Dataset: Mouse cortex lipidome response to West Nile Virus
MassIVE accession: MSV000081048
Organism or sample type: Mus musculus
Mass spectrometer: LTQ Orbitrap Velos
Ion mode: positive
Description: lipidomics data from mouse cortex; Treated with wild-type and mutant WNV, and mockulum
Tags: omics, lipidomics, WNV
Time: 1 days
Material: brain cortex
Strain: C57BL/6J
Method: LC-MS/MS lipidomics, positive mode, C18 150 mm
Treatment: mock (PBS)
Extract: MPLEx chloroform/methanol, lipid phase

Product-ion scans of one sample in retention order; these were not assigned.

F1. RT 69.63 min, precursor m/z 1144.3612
295.0259 46
319.3553 21
369.0334 45
370.1045 24
578.4443 22
627.7928 21
733.6173 32
774.5731 38
805.7556 31
860.8029 30
891.5404 49
892.6860 67
926.8279 29
955.7914 23
960.6814 65
961.6113 49
968.8252 25
1009.7521 92
1011.9572 25
1084.2959 100
1085.9244 75
1089.8777 77
1091.9800 52
1097.2695 21
1114.4241 54
1116.6478 33
1126.1696 46
1126.9431 54

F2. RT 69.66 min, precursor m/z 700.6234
602.5075 6
682.5258 8
683.6666 100
684.4913 4

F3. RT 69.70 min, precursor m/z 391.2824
113.1003 30
148.9546 83
167.0199 22
261.1635 19
279.2170 100
348.4106 3
373.3322 6

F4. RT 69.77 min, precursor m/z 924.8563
351.2532 3
597.4930 12
598.4995 3
599.5450 6
621.5087 100
622.5584 12
643.4508 4
645.5856 12
669.5037 55
670.5206 5

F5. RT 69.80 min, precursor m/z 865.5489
340.0111 11
472.9471 4
491.4841 100
492.5305 3
847.2383 4
848.6562 12

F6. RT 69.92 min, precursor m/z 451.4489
251.2781 3
359.2729 5
377.3942 14
379.3679 4
397.4059 100
433.4560 5

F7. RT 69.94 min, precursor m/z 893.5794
269.2691 16
283.3231 14
386.4617 20
437.4456 13
443.2461 20
455.2900 21
457.0953 12
459.0457 29
493.4711 21
497.2418 20
500.5240 21
504.6728 17
511.4070 13
518.4600 17
597.1338 29
613.4274 12
622.6212 31
634.6188 16
681.6545 19
688.0521 13
707.6461 14
754.4797 27
833.9363 11
836.9036 13
846.5907 20
875.1345 100
876.0403 86
877.9259 33

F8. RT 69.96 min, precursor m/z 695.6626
221.1033 6
311.2840 25
411.4551 12
418.4036 11
421.9693 9
458.4549 10
485.2556 6
486.5382 12
509.3622 6
571.6730 9
572.6751 8
576.7105 7
580.5640 11
594.6293 13
597.6442 7
598.5924 18
617.8228 6
620.4672 7
636.5363 13
640.6343 9
647.5812 7
650.6005 6
660.7947 8
677.8444 44
678.6970 100
679.5013 53
680.4412 8
687.2940 14

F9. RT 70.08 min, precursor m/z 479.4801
387.3377 4
405.4272 16
425.4399 100
426.4512 7

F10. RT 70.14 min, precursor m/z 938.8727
479.5165 15
529.4138 14
631.6018 40
635.3635 17
654.6769 23
655.6221 14
656.3829 21
657.5519 23
669.6712 22
683.5635 52
684.4102 22
750.4348 13
839.7793 21
851.5354 27
856.4205 20
868.9786 16
879.0520 17
880.0740 21
880.8929 33
891.8738 19
893.0734 15
894.0442 15
896.9457 23
919.9525 49
920.8677 100
921.8743 36
922.9288 27
929.3036 17

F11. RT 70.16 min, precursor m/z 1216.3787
280.9527 54
295.0468 18
296.0680 28
356.1275 11
369.1944 100
370.1854 36
457.2086 11
471.4930 12
582.3950 17
591.3470 20
600.6740 11
612.4323 11
628.5670 13
666.6266 13
739.6542 12
813.9938 16
944.9276 22
962.8278 11
1114.1609 13
1120.3202 15
1158.1860 28
1162.0560 31
1168.2660 13
1181.4078 35
1183.3862 13
1187.5125 21
1199.2189 71
1200.2761 26

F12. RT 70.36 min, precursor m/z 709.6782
264.2375 5
453.3524 6
530.6588 4
532.6505 3
589.4095 5
607.4515 4
608.5528 5
611.4974 6
649.5677 5
651.6056 6
663.5145 8
664.4537 100
665.5878 9
673.5778 4
691.6763 23
692.6254 19
